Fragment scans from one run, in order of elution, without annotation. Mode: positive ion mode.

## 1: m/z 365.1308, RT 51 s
97.9061:90 100.9885:79 109.0999:85 141.0245:94 141.0529:90 197.0856:83 197.1135:73 249.2126:81 271.0926:79 285.1119:79 293.0236:100 301.1575:75 307.1348:75 322.0635:73 327.0701:83 327.1017:73 345.2114:73 351.1350:75

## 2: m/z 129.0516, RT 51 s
110.0061:94 110.9727:68 111.9393:85 112.0088:100 112.9905:53 113.0769:94 113.9637:96 127.0758:87 127.1094:72

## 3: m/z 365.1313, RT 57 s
95.9641:69 205.0840:78 233.0047:44 234.1028:100 236.9436:93 245.0355:98 251.1109:78 259.0964:75 274.0533:87 306.9884:56 317.1283:45 322.1707:85 328.2186:76 350.1400:55 350.2741:75 351.0941:89

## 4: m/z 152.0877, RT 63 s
109.0686:43 110.0603:62 113.0623:75 114.1294:75 117.9305:50 125.0599:100 131.9980:57 132.9969:37 134.9829:62 135.1034:80 136.1045:38

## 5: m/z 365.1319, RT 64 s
143.8441:30 191.0687:12 213.1107:28 232.1578:22 233.0806:13 259.0611:19 268.0338:9 272.1258:22 289.0406:17 319.0772:25 347.0963:22 363.2018:18 365.1330:100

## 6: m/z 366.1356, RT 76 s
129.0535:75 140.0737:77 156.1520:68 172.0238:89 185.0857:57 226.9711:89 234.8649:38 249.1437:100 259.9591:30 284.1383:57 301.0093:70 322.1245:53 328.1648:62

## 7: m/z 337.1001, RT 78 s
118.0667:29 130.0001:28 174.0446:9 178.0960:19 189.0516:33 207.0638:20 212.0019:26 235.2428:21 251.9913:20 256.8422:20 261.0797:26 263.0032:16 298.1183:25 308.1399:19 319.1692:27 337.0997:100

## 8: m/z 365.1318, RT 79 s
120.9409:19 133.0749:18 136.9602:18 158.9849:29 228.0183:23 251.2998:4 262.9258:26 272.0894:25 281.3148:3 287.0405:20 301.0397:29 308.0455:17 309.2099:17 327.2057:27 347.1737:23 355.1704:28 357.2027:25 365.1335:100

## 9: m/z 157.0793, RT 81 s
97.9632:40 97.9967:34 101.0265:46 112.0762:52 123.0780:50 127.0398:44 155.0674:55 155.1170:100 157.0819:54

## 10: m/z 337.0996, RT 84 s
103.0571:86 129.0555:71 133.0979:88 183.1651:82 184.0983:45 189.7831:65 192.9163:63 226.8897:33 240.0201:49 242.1277:78 277.0696:88 295.7108:100 313.1671:69 320.0732:78 335.2255:80

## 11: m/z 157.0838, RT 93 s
95.0848:39 105.8808:28 108.9918:28 110.0750:30 112.0467:32 112.0783:38 139.1117:72 140.9890:50 141.9573:32 157.0815:100

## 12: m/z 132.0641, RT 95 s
106.0631:100 113.0602:54 114.1145:72 130.0955:87 130.1619:65

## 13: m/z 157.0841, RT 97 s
107.0069:98 110.0687:27 139.1141:69 140.0500:82 141.9573:18 143.0765:71 155.1040:100 157.0822:78

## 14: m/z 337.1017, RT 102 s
116.9297:7 178.8671:29 181.0004:27 183.0897:36 192.7919:5 221.0574:33 225.1004:7 247.0208:28 275.1051:13 281.1696:20 314.2034:23 323.1965:26 334.3005:13 335.2182:21 335.2583:19 337.1024:100

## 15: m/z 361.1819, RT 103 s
153.1272:21 158.1178:19 163.0771:100 164.0770:24 188.0650:14 189.0763:14 197.0127:16 199.9036:15 206.9722:21 227.0816:21 229.1408:12 243.0470:17 299.0023:25 319.1835:13 343.1459:23 343.9142:17

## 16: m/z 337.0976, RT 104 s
151.1069:100 205.1066:82 207.0295:40 220.9066:55 229.1015:72 262.0584:63 276.2122:55 289.1250:67

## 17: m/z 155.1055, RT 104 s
98.0636:40 113.9891:57 139.0694:45 153.0902:52 153.1296:100

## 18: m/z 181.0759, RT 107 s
97.9731:48 114.9304:30 116.9643:51 134.0965:47 140.9797:13 141.9576:35 147.0463:43 149.1001:46 160.0737:52 165.0807:16 179.0272:52 179.0618:37 179.1017:100 181.0729:43

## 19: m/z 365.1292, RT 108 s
118.0667:14 164.9143:8 188.0733:3 190.9448:8 270.9777:11 292.9280:9 299.9875:7 319.1623:9 321.0318:11 339.3929:5 343.1138:7 361.2431:8 365.1335:100

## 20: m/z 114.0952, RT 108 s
81.5468:39 95.9874:34 114.0919:100

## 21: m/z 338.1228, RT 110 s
134.0894:76 166.8600:49 181.0807:85 188.1278:98 206.9378:47 209.0908:71 209.1138:87 217.0716:65 229.0504:60 246.1550:65 253.1142:100 271.9056:49 297.1501:55 319.0235:60 319.1622:36 321.6989:16 322.8995:56

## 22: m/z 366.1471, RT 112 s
123.9118:12 175.1441:63 179.0669:61 185.0746:88 188.0693:69 303.1571:96 305.2087:67 327.0187:35 354.1661:69 356.0527:100 364.2189:73

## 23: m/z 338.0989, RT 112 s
115.8411:80 144.0829:51 180.1713:11 201.0732:51 225.0378:60 227.0787:76 234.9134:64 285.7169:100 311.1170:67 314.1295:55

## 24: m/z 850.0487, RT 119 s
223.0981:32 512.9631:24 564.0609:29 593.1050:25 596.9163:24 603.9002:37 615.0889:31 618.9899:31 703.0348:24 713.5070:30 720.9590:41 721.9106:27 727.0483:28 747.3513:29 748.8048:24 780.2274:45 807.9940:100 850.0442:51

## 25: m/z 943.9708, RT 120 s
251.0378:31 281.1127:38 289.2161:29 366.1316:39 369.1159:24 517.3899:5 573.1205:24 590.0352:43 615.9525:45 710.9938:35 734.8881:46 781.7674:15 786.0863:19 827.2199:37 854.0012:22 862.4151:23 865.4514:31 943.9841:100

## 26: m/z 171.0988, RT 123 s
109.1018:100 126.0276:81 130.1612:94 132.0047:55 146.1134:68 152.1066:64 169.0504:26 169.0990:58

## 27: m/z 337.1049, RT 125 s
118.0364:26 132.0780:35 179.0375:16 183.1193:23 205.0011:25 219.0585:34 235.2001:18 237.0413:28 259.1312:9 267.1723:4 277.2087:13 289.8937:26 290.7924:40 331.2143:28 334.3405:25 337.1040:100

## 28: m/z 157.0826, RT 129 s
109.0645:87 137.0278:58 139.0741:73 139.1163:67 141.9548:47 155.1163:100 157.0833:73

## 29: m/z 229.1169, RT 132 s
118.0849:65 119.0896:95 133.1047:74 135.1169:64 149.0512:62 173.1241:64 177.1197:62 183.1083:68 184.1283:70 184.1549:70 189.9228:61 190.9556:61 191.1482:100 210.0819:71 211.0899:61 211.1333:62 212.1062:61 227.0964:64

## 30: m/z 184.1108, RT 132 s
102.1055:80 116.9920:98 123.0822:53 127.0912:63 128.9401:69 141.9557:68 143.9585:83 143.9919:59 145.0996:93 149.0585:100 150.9062:44 155.0715:71 156.1466:80 157.9850:53 163.1132:59 165.0891:46 165.1289:73 182.0837:58

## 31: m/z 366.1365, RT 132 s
205.9939:50 233.1562:93 236.0830:100 239.2742:100 241.9386:63 249.0079:80 250.1777:72 286.0801:85 316.7946:67 345.9730:57 349.1939:67

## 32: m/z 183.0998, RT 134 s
94.0588:13 97.0806:12 98.9605:15 100.9544:13 114.9580:12 125.9853:13 139.0388:14 141.0905:13 141.9599:11 142.0520:12 142.9573:10 144.0613:14 159.9626:9 160.1062:11 166.1665:10 181.0745:23 181.1209:15 183.1006:100

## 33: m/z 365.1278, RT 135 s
156.0920:68 184.0956:100 207.2614:77 209.1742:28 212.0338:60 222.1418:45 244.1014:96 259.1313:79 321.0388:70 335.0469:72 337.0536:87 348.0272:83

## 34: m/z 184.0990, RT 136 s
84.0661:49 97.9710:76 115.9803:15 127.0958:51 128.0287:32 136.1137:51 137.0651:49 140.9605:58 141.9311:52 141.9567:52 145.1056:100 149.0440:46 158.0827:51 163.1172:75

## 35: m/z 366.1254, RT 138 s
181.0834:88 209.1167:100 216.9133:86 223.1367:88 245.0975:74 259.1729:76 280.2626:88 349.3132:91

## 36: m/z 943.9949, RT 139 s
183.0870:48 314.0164:52 419.8083:58 447.1091:45 493.8106:30 603.6898:44 619.9557:32 627.7907:45 644.9724:47 684.8359:46 705.8821:42 728.9385:31 738.7949:36 743.4114:32 806.8873:34 838.3290:42 848.8214:33 943.9905:100

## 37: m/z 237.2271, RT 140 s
91.0545:25 111.0795:34 129.9751:30 151.0750:28 163.0811:100 164.9859:34 191.0190:15 196.0779:34 220.9864:27 223.1308:34 233.7981:37 235.0903:37 235.1696:43 237.2283:30

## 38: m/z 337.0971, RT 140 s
125.8379:75 151.0970:58 177.0828:70 189.0708:45 191.0988:60 203.0168:50 225.1063:65 251.1074:22 292.0705:62 293.0062:52 295.0848:100 299.9771:15 313.2022:77 324.0881:28 324.9917:70 335.1125:58

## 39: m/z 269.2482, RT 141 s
138.1367:33 147.9647:12 149.0999:25 195.9414:11 203.9878:23 208.0703:56 210.0763:45 229.7589:34 231.0610:40 235.1269:27 235.2032:27 243.1322:34 251.1863:33 253.0762:28 267.1057:39 267.1661:100 267.2293:30

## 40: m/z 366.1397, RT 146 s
219.9550:73 258.8750:100 305.2190:82 307.1589:58 314.1187:62 331.2179:78 331.6999:93 332.0044:93 348.3652:76 351.2167:29 366.1409:84

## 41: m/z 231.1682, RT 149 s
81.9644:47 113.0942:49 116.0681:49 155.1512:67 173.1219:68 185.0532:63 188.9809:49 195.0678:43 196.9879:57 197.1192:47 201.0960:72 206.9926:52 209.0537:52 214.1960:44 227.9436:63 228.0458:47 229.1080:53 231.1689:100

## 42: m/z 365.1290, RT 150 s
125.0599:67 218.0758:93 228.9059:42 234.0996:62 243.1043:49 249.1339:65 249.1778:62 273.0227:55 281.1297:38 281.1697:100 286.9867:69 293.0132:93 324.0273:87 335.9585:84 346.1585:75 347.1813:95 348.3802:56 359.2409:89

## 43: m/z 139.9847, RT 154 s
114.7553:29 122.0312:73 138.1367:51 139.9839:100

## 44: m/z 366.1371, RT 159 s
86.9983:52 179.0695:57 183.0359:48 184.0741:44 188.0350:40 195.1176:44 203.1530:7 242.0565:49 323.2180:37 324.0344:55 324.2172:67 341.2875:29 364.1466:47 366.1363:100

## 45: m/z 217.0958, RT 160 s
110.9663:9 116.0533:8 123.0448:13 129.9752:8 133.0153:11 143.0764:10 144.0811:100 145.0857:15 153.0213:9 153.0952:10 173.0798:8 173.1086:8 178.9231:9 180.0511:11 183.1026:10 195.0565:9 201.1071:11 215.1283:11

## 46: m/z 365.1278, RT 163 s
150.0543:100 166.9424:85 187.0866:77 194.9510:48 216.9047:62 221.0132:65 223.0894:71 255.0784:40 263.9631:38 283.0085:44 285.2766:100 313.0863:62 316.1436:63 319.2976:92 321.2139:77

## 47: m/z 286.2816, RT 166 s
132.0986:58 151.0676:64 153.0532:58 188.0268:84 193.1236:64 203.0536:54 225.2198:55 228.0664:88 229.1648:50 241.0510:59 241.0726:58 248.0886:55 249.0928:45 257.2443:46 259.0735:55 284.1612:58 284.1981:49 286.2856:100

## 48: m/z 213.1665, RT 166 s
125.9830:44 149.0537:56 153.1002:89 167.0708:80 167.1094:82 180.1257:100 185.1909:60 189.9915:56 193.0821:58 193.1208:44 195.1008:58 195.9887:98 203.0734:84 211.0553:76 211.1011:73

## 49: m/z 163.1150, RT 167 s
101.0384:29 125.9875:62 127.0846:69 146.0991:47 149.0270:100

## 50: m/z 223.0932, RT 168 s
112.1414:38 121.8444:41 127.0173:30 145.9644:28 147.0871:38 168.1119:41 186.1864:16 207.1354:45 212.9129:34 221.0752:45 223.0924:100

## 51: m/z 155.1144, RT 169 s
105.0712:56 107.0472:77 107.9511:100 111.0795:40 143.0549:79 146.1279:11

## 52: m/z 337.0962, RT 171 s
88.0933:69 121.0371:67 135.0567:92 159.9877:71 162.0587:81 171.1160:98 188.0648:98 231.0245:67 259.0733:79 264.2860:52 267.0305:50 273.1539:48 278.0574:58 284.0469:81 285.2188:40 292.8288:90 321.1384:100 321.3096:40

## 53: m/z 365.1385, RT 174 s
139.0458:18 140.9841:14 173.1136:6 186.1292:12 223.0890:8 250.1556:18 251.0158:11 251.1893:11 295.7551:12 304.1036:10 339.2348:8 347.1290:11 359.4027:10 363.1860:17 363.2163:3 365.1334:100

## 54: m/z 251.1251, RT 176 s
116.0638:30 125.1310:27 146.0608:23 160.0532:27 163.0789:25 171.0119:22 194.9784:25 204.1042:25 206.1367:33 207.2126:25 211.0899:31 214.9156:23 215.1607:25 235.1358:26 236.1166:27 249.1017:30 249.1492:35 251.1266:100

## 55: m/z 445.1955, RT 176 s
115.0497:29 129.0712:30 133.0633:19 145.0756:26 175.0464:33 187.1107:24 219.1349:21 242.0841:24 247.1316:23 265.1474:100 285.1214:25 289.0706:27 332.7263:25 361.1519:31 363.0077:22 383.1976:22 443.1279:27 443.2578:23

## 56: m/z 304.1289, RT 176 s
75.8861:46 111.0291:33 137.0626:100 157.9675:33 164.1533:39 169.9801:31 176.9529:41 217.9620:44 250.8045:33 261.0313:33 263.0450:34 263.1935:42 273.0027:33 276.2218:44 284.1208:48 284.1509:47 289.1997:33 302.1283:35

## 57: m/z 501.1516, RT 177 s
135.0452:12 174.0262:19 206.0711:15 221.0988:17 226.8746:15 233.0317:16 237.7742:13 267.1478:9 278.8315:9 291.0435:17 315.2096:19 340.0823:6 356.1313:18 365.1232:11 410.3196:13 428.7497:18 482.2552:21 501.1574:100

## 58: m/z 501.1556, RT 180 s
111.9477:13 129.0985:12 137.0628:15 152.0577:17 168.9906:13 233.0775:12 241.1470:14 281.1364:17 299.1446:13 311.1381:29 323.2825:16 387.8526:14 395.1897:14 398.9854:19 401.1471:13 421.1840:13 431.6812:16 501.1562:100

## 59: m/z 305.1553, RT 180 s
106.9546:36 109.0500:30 113.0581:32 129.0533:29 137.0023:29 137.0607:67 194.9481:32 205.1266:35 223.1250:29 225.0288:38 238.0876:30 241.0790:28 246.1583:37 263.0357:36 266.9074:30 272.0896:32 283.1892:33 305.1548:100

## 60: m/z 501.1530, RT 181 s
138.9309:22 199.1921:20 203.0592:15 228.9148:16 232.9436:17 271.0954:17 297.1411:19 341.2248:21 348.1385:15 355.1554:16 359.1237:17 409.7311:20 458.6851:16 460.7250:16 487.9673:16 498.8654:15 498.9410:19 501.1556:100

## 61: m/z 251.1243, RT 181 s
128.0625:16 143.0834:16 170.0762:19 170.1308:16 177.0748:20 187.0319:18 191.1014:23 201.0646:17 204.0531:17 205.0836:17 205.1549:20 212.0946:18 221.0455:20 233.1259:15 235.0932:20 249.1148:31 249.1525:21 251.1258:100

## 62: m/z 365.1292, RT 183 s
105.0386:81 119.0506:58 151.0090:100 167.0712:68 185.0843:70 191.9665:66 195.0620:88 207.0982:64 219.0998:68 311.1169:75 317.1315:63 324.1096:75 327.0870:73 329.1240:73 347.1627:51 348.2130:59 362.8298:47 363.3494:66

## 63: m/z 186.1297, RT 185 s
97.0394:17 101.0624:19 110.0373:20 114.1016:20 125.0665:23 127.0917:27 132.9693:18 135.0796:18 145.1053:92 146.1086:28 153.0588:20 163.1137:100 164.1166:45 165.0548:21 165.1097:25 170.0970:19 181.0913:18 186.1281:56

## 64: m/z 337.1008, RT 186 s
107.0822:9 117.8440:13 143.1239:14 143.8845:11 145.0831:9 189.0825:12 199.0714:9 225.1033:10 236.1564:13 238.7573:10 241.1282:11 243.1196:11 288.0327:11 305.1006:9 329.1815:9 330.2007:10 335.1342:17 337.1054:100

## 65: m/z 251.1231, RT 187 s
102.0894:8 112.0401:11 112.9839:9 128.0624:9 129.1051:10 138.0407:9 139.0129:9 157.0532:8 189.0761:10 199.1122:10 210.1222:9 211.0407:10 229.0712:12 235.1205:9 243.1102:13 249.1106:15 249.1510:9 251.1240:100

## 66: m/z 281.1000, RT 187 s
80.1133:75 95.9678:65 115.0518:60 121.0283:59 131.0915:62 140.1157:59 149.0171:62 180.8690:100 192.0738:60 199.0459:76 201.0390:84 221.0824:63 223.0547:66 225.1121:65 251.0882:62 259.0669:62 263.0933:65 279.1172:68

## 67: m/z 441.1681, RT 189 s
124.9884:31 129.0983:30 219.0199:21 243.9767:20 251.0786:21 251.1272:40 253.0822:23 277.1089:23 320.1652:34 324.1091:24 333.1292:21 352.1232:39 371.2065:26 415.2485:20 419.0413:21 421.2158:20 439.2437:23 441.1722:100

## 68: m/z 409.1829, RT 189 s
138.9612:26 153.0506:26 183.0867:29 199.0964:37 235.0502:32 250.0773:33 260.1508:30 276.1422:42 279.1669:29 281.1392:32 300.1145:30 314.2100:45 316.0119:28 317.1629:29 369.9765:27 381.1817:31 391.2003:31 409.1788:100

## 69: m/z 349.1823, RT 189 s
110.0310:10 129.1074:10 181.0511:13 185.0758:15 189.0707:9 207.0894:10 212.0800:9 223.0682:10 242.0655:9 253.9253:11 268.0691:12 276.1093:13 283.1654:11 298.0838:11 308.0663:9 311.1176:11 347.2513:10 349.1838:100

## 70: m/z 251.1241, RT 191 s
102.8571:6 108.1228:6 109.1039:8 138.9802:6 151.1068:6 159.0748:7 164.9833:6 189.0900:6 193.0869:6 202.0763:6 202.9629:6 213.0756:6 214.0937:5 223.0832:9 248.8699:6 249.1119:10 249.1620:6 251.1253:100

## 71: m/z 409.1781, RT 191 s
104.0698:79 106.0303:68 154.0818:72 194.0181:98 209.1397:87 237.0811:66 247.0642:79 250.0771:100 261.1505:81 265.0774:77 267.1642:74 278.1208:79 279.1029:72 286.1510:68 321.1957:81 352.1536:74 394.4578:75 407.1207:87

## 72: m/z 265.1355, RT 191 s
101.1364:47 113.9529:39 136.0672:38 144.0541:33 149.1048:35 200.0949:34 206.0883:36 225.2258:36 234.0903:36 241.0943:36 243.1042:36 247.0771:33 249.1124:100 254.1380:36 261.7394:36 263.1216:35 263.1446:58 265.1367:40

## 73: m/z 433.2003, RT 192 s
141.0575:14 144.0733:15 201.0704:16 214.1112:12 286.1443:20 297.1227:13 303.1154:13 327.0870:12 336.1628:11 343.1396:15 348.1239:15 365.1386:14 372.9963:12 375.0480:11 415.2534:56 416.1421:11 431.1767:13 433.2026:100

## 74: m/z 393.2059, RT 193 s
95.9972:20 144.8604:16 149.0246:15 177.1252:13 187.1164:16 192.1017:19 207.0238:17 237.0805:14 269.1982:17 279.1575:15 313.1178:13 323.2502:13 337.1657:16 339.1949:15 384.7269:14 390.2080:16 391.2071:14 393.2104:100

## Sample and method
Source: Homo sapiens
MS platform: maXis
Preparation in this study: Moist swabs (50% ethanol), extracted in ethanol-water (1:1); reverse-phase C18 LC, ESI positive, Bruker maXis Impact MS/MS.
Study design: Skin swabs from many body sites of two healthy volunteers were analysed by LC-MS/MS to map the molecular composition of the skin surface in 3D. Beauty products used by the subjects and blanks are also included.
Method: electrospray ionization (positive), C18 reverse phase, maXis Impact
Extract: ethanol-water (1:1)
Clinical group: healthy
Material: skin swab
Title: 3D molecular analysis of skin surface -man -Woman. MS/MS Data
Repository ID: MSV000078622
